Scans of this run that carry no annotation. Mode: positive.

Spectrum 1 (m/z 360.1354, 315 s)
strong (>30%): 167.065 185.073 186.073 314.128 315.134
medium (5-30%): 168.068 195.020 213.061 227.166 245.180 252.086 253.130 289.776 297.241 327.229

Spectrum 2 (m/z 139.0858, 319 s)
strong (>30%): 139.089
medium (5-30%): 98.989 110.086 121.078
weak (<5%): 117.123

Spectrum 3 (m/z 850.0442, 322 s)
strong (>30%): 808.000 850.050
medium (5-30%): 232.101 232.929 233.085 245.941 249.904 259.954 260.119 266.016 299.905 300.218 304.990 330.087 339.947 360.895 360.933 369.279 401.838 419.261 429.955 451.956 454.939 464.749 513.962 533.131 536.687 543.964 563.977 584.213 635.952 658.976 712.926 808.748 808.996 810.007

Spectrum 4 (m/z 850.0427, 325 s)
strong (>30%): 808.002 850.049
medium (5-30%): 194.003 205.143 232.926 235.079 248.934 257.932 258.959 299.900 299.951 299.984 332.331 344.933 345.224 381.905 431.935 487.518 488.214 493.094 523.964 529.932 543.942 563.234 563.903 567.314 584.152 591.978 593.018 598.141 675.918 675.976 699.363 701.450 809.010 846.521

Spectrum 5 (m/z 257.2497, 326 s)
strong (>30%): 104.080 124.089 156.081 160.921 197.961 212.127 223.205 230.130 235.090 241.142

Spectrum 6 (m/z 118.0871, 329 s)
strong (>30%): 118.086
medium (5-30%): 118.067

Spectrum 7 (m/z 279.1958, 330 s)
strong (>30%): 279.198
medium (5-30%): 180.088 197.127 219.114 221.119 233.130 237.188 239.055 260.129 277.148

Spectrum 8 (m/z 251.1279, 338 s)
strong (>30%): 251.127
medium (5-30%): 245.037 247.086
weak (<5%): 201.045

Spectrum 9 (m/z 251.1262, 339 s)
strong (>30%): 251.129
medium (5-30%): 115.080 121.087 134.069 204.936
weak (<5%): 247.118 248.127

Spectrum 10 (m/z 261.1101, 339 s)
strong (>30%): 261.108
medium (5-30%): 185.157 204.063 229.049 235.087 237.117
weak (<5%): 115.077

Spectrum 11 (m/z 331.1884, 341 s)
strong (>30%): 331.193
medium (5-30%): 99.050 168.156 246.109 271.098 276.164 276.880 285.157 289.122 291.197 305.042 312.223 327.093 329.127

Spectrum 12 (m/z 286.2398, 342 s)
strong (>30%): 86.099 132.102 286.243
medium (5-30%): 81.073 133.104 155.145 156.146 175.108 240.223 244.143 268.219
weak (<5%): 265.030 268.849

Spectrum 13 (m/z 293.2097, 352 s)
strong (>30%): 293.209
medium (5-30%): 274.262

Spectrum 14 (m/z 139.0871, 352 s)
strong (>30%): 139.088
medium (5-30%): 98.981 121.076 122.080 124.060
weak (<5%): 120.052

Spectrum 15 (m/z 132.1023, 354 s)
strong (>30%): 132.104
medium (5-30%): 86.097

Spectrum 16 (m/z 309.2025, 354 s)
strong (>30%): 115.041 221.120 253.144
medium (5-30%): 85.029 161.100 173.139 175.103 178.099 197.077 199.125 203.083 221.079 222.121 227.118 235.129 249.141 263.178 263.200 267.020 277.178 278.193 293.240 307.150
weak (<5%): 203.244 307.225

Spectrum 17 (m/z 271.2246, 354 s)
strong (>30%): 191.176 271.223
medium (5-30%): 99.047 123.114 197.158 209.188 211.120 211.141 217.188 227.055 234.240 269.174
weak (<5%): 137.136

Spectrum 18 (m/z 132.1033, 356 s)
strong (>30%): 86.098 87.102 132.102
medium (5-30%): 86.973

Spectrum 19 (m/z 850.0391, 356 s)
strong (>30%): 807.994 809.012 850.047
medium (5-30%): 175.986 226.124 227.931 245.938 293.197 299.935 319.923 326.074 337.940 380.181 409.702 417.061 431.937 443.204 466.222 471.912 489.252 500.985 543.917 544.884 563.951 675.902 675.987 676.893 676.978 696.906 807.806 807.916 808.114 808.775 808.869 809.840 810.027

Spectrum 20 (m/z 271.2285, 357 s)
strong (>30%): 271.230
medium (5-30%): 99.072 113.089 126.101 157.126 191.092 195.042 211.143 217.194 225.200 253.212 265.026
weak (<5%): 219.139 230.924 248.977 255.176 266.990

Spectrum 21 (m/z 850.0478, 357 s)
strong (>30%): 808.012 850.047
medium (5-30%): 155.983 161.037 235.974 245.935 266.926 295.935 317.936 319.930 320.921 340.942 346.990 372.996 380.941 391.938 436.939 461.118 474.717 486.089 517.503 564.971 583.984 592.021 602.966 635.848 636.006 675.983 676.989 725.698 735.028 747.052 807.802 807.909 808.992 809.028

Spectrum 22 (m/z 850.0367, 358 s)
strong (>30%): 808.001 850.048
medium (5-30%): 173.994 212.920 227.929 229.145 245.941 246.918 248.786 248.913 256.131 256.963 261.092 281.864 299.919 302.928 307.198 319.936 331.661 359.960 405.447 472.919 510.954 541.954 563.960 640.917 655.970 668.566 675.946 676.977 702.977 803.019 807.850 808.999 810.014 819.100

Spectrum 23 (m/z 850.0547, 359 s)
strong (>30%): 807.994
medium (5-30%): 175.995 238.872 248.926 250.909 266.929 294.898 320.937 339.955 359.948 395.153 400.993 429.948 431.953 432.939 441.049 451.935 460.996 469.956 472.937 485.202 519.066 523.241 523.922 554.987 600.996 605.030 675.983 708.009 735.974 754.026 808.907 809.011 834.907 846.495 850.043

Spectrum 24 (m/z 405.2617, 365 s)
strong (>30%): 405.265
medium (5-30%): 273.175 357.148 383.162 403.171

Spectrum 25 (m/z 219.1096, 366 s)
strong (>30%): 161.095
medium (5-30%): 121.068 161.037 175.097 176.989 189.132 191.107 203.109 213.976

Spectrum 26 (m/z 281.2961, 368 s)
strong (>30%): 281.296
medium (5-30%): 97.105 181.158 265.243 276.073
weak (<5%): 221.110

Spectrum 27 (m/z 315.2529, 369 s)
strong (>30%): 141.123 188.118 227.123 251.227 269.225 273.178 275.188 277.217 279.225 287.111 295.226 297.230 309.199 313.237

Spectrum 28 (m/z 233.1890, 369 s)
strong (>30%): 108.055 135.082 162.109 163.095 163.116 177.131
medium (5-30%): 211.011

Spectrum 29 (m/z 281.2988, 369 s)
strong (>30%): 281.298
medium (5-30%): 99.081 264.128
weak (<5%): 235.080 279.153

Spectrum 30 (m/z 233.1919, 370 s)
strong (>30%): 107.046 135.082 216.925
medium (5-30%): 163.106 211.148

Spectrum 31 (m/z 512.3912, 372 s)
strong (>30%): 312.275 512.389
medium (5-30%): 242.252 245.118 255.236 272.235 299.813 312.217 313.198 336.246 337.727 339.016 339.083 339.284 358.238 365.249 388.243 394.355 431.251 471.028 494.238
weak (<5%): 249.763 304.261 339.378

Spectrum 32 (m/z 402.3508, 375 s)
strong (>30%): 283.264 284.270
medium (5-30%): 95.082 246.150 285.273 294.953 305.133 343.237 347.312 348.309 365.306 379.141
weak (<5%): 108.924 314.737 380.234

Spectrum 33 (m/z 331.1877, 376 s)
strong (>30%): 331.185
medium (5-30%): 185.156 208.118 215.996 219.124 220.113 235.124 247.972 268.885 270.012 275.090 275.128
weak (<5%): 220.969

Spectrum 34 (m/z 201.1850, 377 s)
strong (>30%): 201.188
medium (5-30%): 95.086 97.992 101.063 103.075 117.088 163.150 183.173 185.125
weak (<5%): 98.067 125.088

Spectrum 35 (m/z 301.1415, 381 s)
strong (>30%): 109.104 157.128 241.229 265.255 283.205 283.263
medium (5-30%): 113.100 115.080 136.099 163.151 167.126 167.145 176.074 177.159 199.107 199.168 215.016 226.861 244.877 247.244 285.243 299.173

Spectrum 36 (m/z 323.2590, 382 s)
strong (>30%): 152.068 265.261 282.141 305.126
medium (5-30%): 177.172

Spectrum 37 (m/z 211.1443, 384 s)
strong (>30%): 211.147
medium (5-30%): 149.060 183.152
weak (<5%): 154.064 165.930 184.146

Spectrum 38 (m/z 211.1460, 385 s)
strong (>30%): 211.147
medium (5-30%): 86.093 108.991
weak (<5%): 183.136

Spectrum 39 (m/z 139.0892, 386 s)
strong (>30%): 139.089
medium (5-30%): 111.114 121.081

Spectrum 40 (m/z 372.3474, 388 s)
strong (>30%): 283.268 372.351
medium (5-30%): 86.094 113.064 140.141 197.132 283.227 284.270 307.050 315.195 335.044 351.036 355.104

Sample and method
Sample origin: Staphylococcus hominis
Instrument: maXis
Sample: extract: methanol; setting: healthy human skin isolate; material: bacterial culture supernatant extract; medium: Tryptic Soy Broth
Data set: Staphylococcus healthy skin isolates
Repository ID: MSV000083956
